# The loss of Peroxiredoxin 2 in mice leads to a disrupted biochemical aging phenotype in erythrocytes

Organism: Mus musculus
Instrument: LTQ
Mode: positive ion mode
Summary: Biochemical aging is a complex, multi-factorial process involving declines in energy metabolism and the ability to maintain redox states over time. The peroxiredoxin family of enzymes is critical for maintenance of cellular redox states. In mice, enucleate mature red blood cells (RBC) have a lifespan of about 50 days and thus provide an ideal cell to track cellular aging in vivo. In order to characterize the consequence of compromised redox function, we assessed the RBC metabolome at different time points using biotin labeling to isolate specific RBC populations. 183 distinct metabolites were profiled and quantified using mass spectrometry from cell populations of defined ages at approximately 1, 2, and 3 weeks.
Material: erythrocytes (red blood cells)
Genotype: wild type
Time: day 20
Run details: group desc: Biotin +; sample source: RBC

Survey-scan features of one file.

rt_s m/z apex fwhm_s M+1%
7 394.4 2.0e4 4 -
11 278.4 1.0e4 12 -
24 278.4 8.4e3 20 -
25 329.2 6.8e3 11 -
32 106.1 1.3e4 4 -
32 304.0 6.5e3 2 -
32 234.1 4.2e4 4 -
32 120.1 1.3e4 4 -
32 235.1 1.2e4 4 -
32 134.1 1.1e4 5 -
33 139.0 3.3e4 5 -
33 138.1 2.1e4 5 -
33 179.0 1.8e4 6 -
33 165.0 4.9e4 4 -
34 150.3 3.3e4 5 -
34 331.0 6.7e3 6 -
34 233.1 1.1e4 5 -
35 239.1 1.9e4 5 -
35 305.0 1.4e4 3 -
35 372.8 1.3e4 2 -
35 492.8 8.3e3 2 -
35 340.8 7.5e3 3 -
35 524.7 7.0e3 3 -
35 388.7 6.9e3 4 -
35 298.2 2.5e4 5 -
35 141.2 2.0e4 7 -
35 255.1 1.9e4 6 -
35 273.1 1.2e4 3 -
35 289.0 1.0e4 2 -
35 356.9 1.0e4 3 -
35 140.1 1.0e4 6 -
35 508.6 9.2e3 2 -
35 440.7 8.4e3 3 -
35 644.5 8.0e3 1 -
35 196.2 7.3e3 2 -
35 320.6 7.3e3 2 -
35 424.8 6.7e3 2 -
35 608.6 6.4e3 2 -
36 155.1 2.8e4 10 -
36 430.8 1.9e4 4 -
36 351.1 7.6e3 7 -
36 111.1 6.6e3 8 -
36 514.7 5.5e4 4 -
36 173.1 3.7e4 5 -
36 650.6 3.5e4 5 -
36 362.8 3.4e4 5 15
36 136.3 2.6e4 9 -
36 127.1 2.0e4 7 -
36 380.8 1.4e4 4 -
36 448.8 1.4e4 5 -
36 154.1 1.4e4 6 -
36 566.7 1.3e4 5 -
36 786.6 1.2e4 4 -
36 584.7 7.0e3 2 -
36 321.0 6.9e3 3 -
36 532.7 2.3e4 4 15
36 870.5 2.0e4 2 -
36 752.6 1.8e4 4 -
36 346.6 1.0e4 2 -
36 595.9 8.3e3 2 -
36 458.6 6.3e3 4 -
37 245.0 3.0e4 5 -
37 634.6 1.5e4 4 -
37 810.2 9.3e3 3 -
37 861.4 7.7e3 3 -
37 776.3 7.5e3 3 -
37 582.7 4.5e4 5 9
37 417.4 4.2e4 5 -
37 802.5 2.8e4 3 -
37 833.4 1.7e4 3 -
37 665.7 1.7e4 4 -
37 718.6 1.6e4 5 -
37 311.8 1.5e4 4 -
37 901.5 1.1e4 2 -
37 708.0 1.0e4 2 -
37 842.5 9.2e3 2 -
37 275.9 9.1e3 3 -
37 617.6 8.5e3 4 -
37 893.5 7.2e3 3 -
38 768.5 3.1e4 2 -
38 851.7 2.5e4 3 -
38 647.5 2.2e4 4 -
38 674.5 1.6e4 2 -
38 764.5 1.3e4 2 -
38 792.2 1.2e4 2 -
38 883.6 1.2e4 2 -
38 954.4 1.1e4 4 -
38 678.5 1.1e4 4 -
38 910.5 8.5e3 3 -
38 837.5 7.0e3 2 -
38 730.4 4.7e4 3 33
38 732.5 4.3e4 3 46
38 580.5 4.2e4 3 44
38 902.4 3.9e4 3 33
38 800.5 3.5e4 3 -
38 512.6 3.3e4 3 -
38 594.5 3.3e4 3 23
38 814.3 2.9e4 2 -
38 886.5 2.8e4 3 -
38 672.6 2.6e4 2 -
38 526.6 2.1e4 4 -
38 808.5 2.0e4 2 62
38 877.6 2.0e4 2 -
38 374.6 1.6e4 4 -
38 640.5 1.5e4 2 66
38 874.4 1.4e4 2 -
38 869.4 1.3e4 3 -
38 970.4 1.3e4 3 -
38 968.4 1.3e4 2 -
38 936.5 1.3e4 2 45
38 528.6 1.2e4 3 -
38 610.4 1.2e4 3 -
38 945.6 9.9e3 2 -
38 723.5 9.7e3 2 -
38 786.1 8.8e3 2 -
38 785.4 8.8e3 3 -
38 753.7 8.4e3 4 -
38 556.8 8.1e3 4 -
38 846.5 6.5e3 1 -
38 798.3 5.4e4 2 56
38 564.6 5.3e4 3 28
38 716.5 5.1e4 3 23
38 360.7 4.7e4 2 -
38 428.7 4.2e4 3 -
38 664.6 4.2e4 2 -
38 662.5 4.2e4 3 26
38 442.6 3.7e4 3 -
38 918.4 3.4e4 3 74
38 622.7 3.3e4 1 65
38 852.5 3.2e4 2 -
38 748.4 2.8e4 2 -
38 596.5 2.7e4 2 -
38 706.6 2.6e4 1 46
38 600.7 2.5e4 3 -
38 774.5 2.5e4 2 -
38 292.9 2.4e4 3 -
38 884.4 2.2e4 2 61
38 749.4 2.2e4 2 -
38 656.5 2.2e4 3 -
38 724.5 2.0e4 1 40
38 859.5 2.0e4 2 71
38 741.7 1.9e4 2 49
38 832.6 1.9e4 1 -
38 740.5 1.9e4 3 -
38 746.4 1.8e4 4 38
38 444.7 1.7e4 4 -
38 696.5 1.6e4 1 -
38 735.6 1.6e4 2 47
38 588.6 1.6e4 3 59
38 612.5 1.5e4 3 -
38 892.5 1.5e4 2 -
38 658.6 1.3e4 2 50
38 689.3 1.3e4 2 -
38 701.7 1.3e4 2 -
38 952.5 1.2e4 2 -
38 804.6 1.0e4 3 -
38 900.6 9.3e3 3 -
38 898.4 9.0e3 3 -
38 376.6 8.9e3 3 -
38 759.6 8.7e3 2 -
38 841.5 7.4e3 2 -
38 290.3 7.3e3 3 -
38 966.4 6.7e3 2 -
39 211.2 5.0e4 2 -
39 378.2 3.4e4 2 -
39 620.5 3.1e4 3 -
39 680.4 2.6e4 3 -
39 830.3 2.1e4 1 60
39 638.6 2.0e4 3 -
39 679.6 1.9e4 2 -
39 704.3 1.8e4 2 31
39 756.8 1.8e4 3 -
39 611.8 1.7e4 2 -
39 691.5 1.7e4 3 -
39 702.7 1.7e4 2 -
39 554.5 1.6e4 3 -
39 606.8 1.6e4 2 -
39 523.6 1.6e4 2 -
39 790.5 1.6e4 3 70
39 738.2 1.5e4 2 -
39 346.1 1.5e4 2 -
39 604.3 1.4e4 3 -
39 692.7 1.4e4 1 60
39 621.8 1.3e4 2 -
39 572.7 1.3e4 3 -
39 788.6 1.2e4 3 -
39 806.3 1.2e4 2 -
39 607.6 1.1e4 3 -
39 642.6 1.1e4 2 61
39 627.5 1.0e4 2 -
39 690.8 1.0e4 3 -
39 592.5 9.6e3 4 -
39 652.6 9.3e3 2 -
39 586.8 9.2e3 4 -
39 628.7 8.8e3 2 -
39 671.5 8.8e3 1 -
39 727.5 8.4e3 3 -
39 550.6 8.3e3 3 -
39 575.8 8.1e3 2 -
39 722.7 8.1e3 3 -
